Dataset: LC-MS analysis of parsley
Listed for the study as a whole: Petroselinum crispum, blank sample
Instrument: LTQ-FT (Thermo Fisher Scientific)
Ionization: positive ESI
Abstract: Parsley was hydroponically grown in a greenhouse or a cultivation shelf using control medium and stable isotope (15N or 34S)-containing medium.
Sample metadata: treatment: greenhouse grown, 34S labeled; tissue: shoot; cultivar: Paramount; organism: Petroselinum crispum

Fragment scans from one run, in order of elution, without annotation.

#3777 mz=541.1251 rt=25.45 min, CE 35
337.0559:999 336.0010:875 412.1397:849 411.0011:523 523.2766:206 308.1407:88 309.1513:77 319.1044:44 231.0503:37 233.0427:35 232.1080:33 320.1139:29 522.1459:25 394.1375:14 234.1701:14 466.2441:10

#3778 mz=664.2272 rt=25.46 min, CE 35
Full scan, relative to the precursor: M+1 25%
364.9788:999 265.0414:540 628.2617:489 307.0312:448 364.3442:419 454.8062:375 496.2855:355 438.9127:311 524.1761:232 229.0092:215 323.1401:195 438.2579:189 264.2682:153 472.9915:139 645.7244:138 626.9150:133 483.4890:124 216.8322:106 402.8790:106 255.0164:93 357.0341:86 646.4167:83

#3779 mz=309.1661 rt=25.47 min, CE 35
224.1246:999 290.9859:155 164.0196:54 250.0359:52 263.0735:35 172.2154:34 292.1076:33 147.0175:20 127.0440:18 130.0786:15 273.1911:13 187.9958:11 175.0910:11

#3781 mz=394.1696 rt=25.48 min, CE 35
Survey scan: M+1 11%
196.9948:999 357.9922:559 178.9483:321 358.7643:229 132.0124:120 376.1703:112 136.9444:100 180.8745:88 341.0536:80 232.2388:79 265.2052:73 356.7336:66 335.1587:61 231.2221:57 239.1955:55 351.2805:48 263.0826:46 305.2819:44 340.2828:42 385.0287:41 348.0328:38 150.1604:36

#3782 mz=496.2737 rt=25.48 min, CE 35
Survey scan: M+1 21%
477.9849:999 320.9937:668 267.0026:427 338.8304:367 236.8043:303 302.8967:298 356.1431:297 162.8062:229 367.9140:160 145.0530:133 231.2435:113 424.9003:98 319.9218:90 281.1781:78 207.0678:76 166.8993:75 334.2029:75 181.0494:74 219.0377:74 479.1889:65 335.3249:61 249.1504:56

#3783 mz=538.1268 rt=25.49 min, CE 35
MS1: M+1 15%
334.0051:999 409.1385:782 520.2380:127 305.9910:110 231.1285:77 317.0305:48 227.1223:18 521.2474:14 463.1291:13 475.0607:10

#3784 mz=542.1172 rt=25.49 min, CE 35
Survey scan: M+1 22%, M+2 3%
337.9745:999 413.0125:898 338.9638:282 414.0815:224 524.1335:115 310.0569:102 525.1165:54 233.1115:43 321.0768:39 311.1063:27 336.0941:17 467.0657:17 233.9715:11

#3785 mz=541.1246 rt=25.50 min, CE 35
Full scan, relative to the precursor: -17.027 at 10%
336.0447:999 411.0316:781 337.0024:368 412.1482:358 523.2083:88 522.1314:84 307.9592:83 318.9542:44 309.1012:36 233.0139:32 231.1219:31 319.9897:18 232.1689:14

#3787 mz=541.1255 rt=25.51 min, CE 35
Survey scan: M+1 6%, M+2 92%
336.0554:999 411.0095:813 337.0439:313 412.0223:294 308.0513:83 522.1707:73 523.1945:62 309.0705:36 231.0721:33 319.0871:32 233.1228:23 320.1084:17 393.3445:11

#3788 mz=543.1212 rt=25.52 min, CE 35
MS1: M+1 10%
337.9707:999 413.0079:865 339.0237:277 414.1380:224 524.1633:118 310.0274:82 232.9987:65 525.1338:50 321.0553:41 311.0443:30 322.1490:23 336.0476:14 467.1644:13 395.1940:11

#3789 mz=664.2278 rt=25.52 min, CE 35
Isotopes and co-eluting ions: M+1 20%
364.7408:999 628.5782:297 306.7175:209 496.0701:191 627.5089:178 211.0769:171 402.7548:152 254.8202:145 496.7744:142 646.2560:134 264.7880:133 228.9712:129 454.5361:127 455.5300:77 232.1057:73 437.0336:62 360.9982:59 592.1561:58 500.6696:52 511.8781:52 420.7610:50 611.1632:45

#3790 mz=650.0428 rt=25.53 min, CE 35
447.7310:999 355.8409:707 614.4377:703 619.8361:598 603.8926:437 319.2149:436 613.0890:416 547.8155:354 290.2526:330 385.9161:329 304.3435:310 436.9380:284 632.3102:262 474.5401:262 321.8771:243 527.9427:241 487.9963:240 310.8188:196 387.0511:196

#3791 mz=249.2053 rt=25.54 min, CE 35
172.9377:999 230.9449:480 203.8887:404 114.9453:302 117.0401:134 203.0459:121 174.9398:84 186.0878:55 101.0156:54 193.1336:40 221.1223:38 191.1409:25 161.0222:22 144.0209:22 231.9796:20 233.1349:19 205.1414:19 133.0990:18 123.0505:17 213.1703:17 189.1442:16 239.8242:13

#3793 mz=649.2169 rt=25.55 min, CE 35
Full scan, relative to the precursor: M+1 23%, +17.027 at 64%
517.9478:999 620.7018:896 517.1598:595 582.1909:498 307.1399:448 458.9264:361 363.9599:323 507.2143:299 451.2606:274 630.9991:251 318.9680:249 463.2849:199 198.9962:187 501.0755:176 325.1797:175 351.1458:136 531.2965:136

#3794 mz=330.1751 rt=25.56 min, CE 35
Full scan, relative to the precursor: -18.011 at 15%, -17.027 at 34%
312.9617:999 312.2379:585 151.0505:204 294.8721:135 167.8992:98 150.1228:60 284.1753:49 232.9317:39 284.9955:36 288.2129:29 253.9920:27 241.8303:23 191.2001:21 252.2488:17 228.1371:16 182.9633:14 302.2864:14 252.8852:14 111.9896:12 176.0828:11 267.1320:11 315.9215:11

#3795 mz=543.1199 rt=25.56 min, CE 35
337.9762:999 413.0767:782 339.0601:466 414.0953:419 310.0438:91 524.1888:79 525.1824:73 232.9824:72 311.0510:46 321.0975:39 234.0464:23 322.2205:19 336.0739:13 411.2014:11 395.1205:10

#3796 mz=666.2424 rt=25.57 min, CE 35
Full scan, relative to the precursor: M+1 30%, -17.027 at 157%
648.8598:999 516.5993:67 458.4767:50 459.1384:46 348.3170:45 427.1718:44 364.3246:37 613.0510:31 284.7019:29 553.0035:29 543.0292:28 455.5506:24 307.9186:22 456.8256:19 539.0826:18 285.3376:17 392.1808:16 631.2833:16 503.9757:15 519.0774:15 449.3461:13 309.1921:13

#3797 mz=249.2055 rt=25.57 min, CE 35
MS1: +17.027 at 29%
173.0940:999 231.0006:540 114.8870:462 204.0443:333 175.0110:108 117.0675:102 185.9463:82 100.8718:75 192.8937:47 221.1687:45 189.1195:41 213.0682:39 205.0259:35 191.0257:31 232.1021:29 187.0260:22 151.1359:20 190.0257:15 162.9091:14 117.9549:13 134.9195:13 96.8933:13

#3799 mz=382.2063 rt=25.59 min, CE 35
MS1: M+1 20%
132.1343:999 253.0262:388 364.1356:259 220.0871:252 234.9677:199 337.1212:139 149.0928:98 365.2585:95 366.3399:88 327.2114:80 202.1304:65 315.9984:63 116.9516:62 292.6912:58 329.1971:55 311.0299:53 335.3300:48 174.9455:44 338.0943:43 236.9628:42 252.1573:42 354.3650:40

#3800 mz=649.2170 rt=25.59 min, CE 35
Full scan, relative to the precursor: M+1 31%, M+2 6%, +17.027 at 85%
364.8464:999 613.2754:934 631.1254:668 560.9449:609 423.0289:559 459.0038:551 334.9898:537 457.1834:446 447.4462:376 469.1489:260 286.9065:252 434.8476:252 495.6816:234 604.5248:234 487.0972:234 519.9919:232 255.0845:215 612.6200:215 389.0706:197 556.6325:196 324.8773:179 348.2860:162

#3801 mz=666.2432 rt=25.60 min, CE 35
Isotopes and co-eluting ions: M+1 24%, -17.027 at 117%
649.2505:999 648.6383:699 647.9637:361 630.2626:105 631.1338:76 285.0779:61 515.8713:50 310.3101:49 325.0031:43 355.9949:42 619.7099:36 402.2377:30 451.3293:25 463.3373:25 497.1706:24 498.1761:24 504.4403:24 519.0720:22 413.6604:22 441.0460:22 365.1190:21 326.8510:20

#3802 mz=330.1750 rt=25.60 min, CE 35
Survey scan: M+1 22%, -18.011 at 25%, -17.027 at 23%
312.6668:999 151.0257:161 294.9317:119 168.0127:92 252.7802:44 106.0720:32 321.0665:28 286.0673:24 284.2603:22 149.9795:21 233.0333:17 199.1650:16 259.1845:16 254.1459:16 288.3340:14 216.9041:14 229.2260:13 256.0736:12 183.0100:12 178.0602:12

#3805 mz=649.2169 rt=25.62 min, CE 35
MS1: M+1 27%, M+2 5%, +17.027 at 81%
458.7119:999 631.4523:876 516.4716:834 496.6708:827 325.1019:769 306.8329:756 487.4180:754 446.4805:572 428.2152:386 363.8439:372 366.9081:352 323.2138:352 621.2711:336 305.9252:302 397.8788:302 368.4528:301 515.0095:286 468.9446:285 364.6933:285 497.5272:269 630.5099:252 320.8054:218

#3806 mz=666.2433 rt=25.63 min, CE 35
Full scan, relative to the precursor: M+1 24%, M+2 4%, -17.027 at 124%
648.7601:999 647.8972:147 325.2416:60 326.7375:60 516.7293:53 630.8443:53 458.5530:44 364.9695:43 459.2850:31 593.1998:29 343.3110:26 594.3729:26 553.2393:24 457.0595:23 322.7628:23 307.1387:22 496.9528:21 451.2765:20 285.1035:20 628.4572:20 264.9210:17 438.5215:15

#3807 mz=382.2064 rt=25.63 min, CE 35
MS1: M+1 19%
132.0196:999 364.1198:566 252.8157:525 293.1707:371 337.3398:245 364.9641:221 336.3166:141 338.1788:140 366.1699:137 211.9391:120 160.8894:120 184.9936:105 203.2444:105 244.9236:105 329.1244:103 184.0982:95 219.9742:92 123.9301:88 347.0760:88 234.9446:84 346.2293:77 319.2834:74

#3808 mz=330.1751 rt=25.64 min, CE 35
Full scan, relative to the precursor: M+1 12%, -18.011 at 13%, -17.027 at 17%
312.7052:999 151.0683:185 168.0813:115 294.8147:77 285.1682:52 311.3722:40 321.0057:32 131.9518:28 286.0423:27 284.1535:23 271.1402:14 263.9526:14 252.1837:13 270.1279:13 106.1441:13 187.1469:11 178.1091:11 253.9432:11 226.2356:11 265.2443:10

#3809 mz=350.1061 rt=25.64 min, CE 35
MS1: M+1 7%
227.0408:999 209.0688:45 331.2461:27 318.1480:22 332.0582:21 229.0887:18 187.0716:17 148.0316:16 228.1024:12

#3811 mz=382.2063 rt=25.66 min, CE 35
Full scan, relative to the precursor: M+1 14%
131.9464:999 364.2041:414 337.0657:298 253.0341:286 185.1603:241 220.1676:216 337.7176:214 167.1685:180 174.7999:170 354.0376:150 336.0488:142 202.0351:133 255.1411:123 340.1311:120 267.0450:111 346.8358:111 325.2685:99 213.1121:96 322.0723:93 367.8914:86 214.1068:80 366.2662:74

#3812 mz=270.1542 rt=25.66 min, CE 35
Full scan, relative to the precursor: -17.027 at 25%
252.9942:999 252.1874:348 228.8401:134 224.1544:112 171.9447:101 158.1592:44 254.9924:40 153.0537:37 240.0353:24 225.9462:23 199.1821:23 234.0800:22 121.9919:21 210.9108:20 201.1084:17 242.2787:16 192.0039:14 136.1461:14 247.0511:14 235.0362:14 163.1338:14 182.0194:13

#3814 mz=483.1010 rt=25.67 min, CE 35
354.0111:999 465.1719:77 337.1000:22 336.0248:21
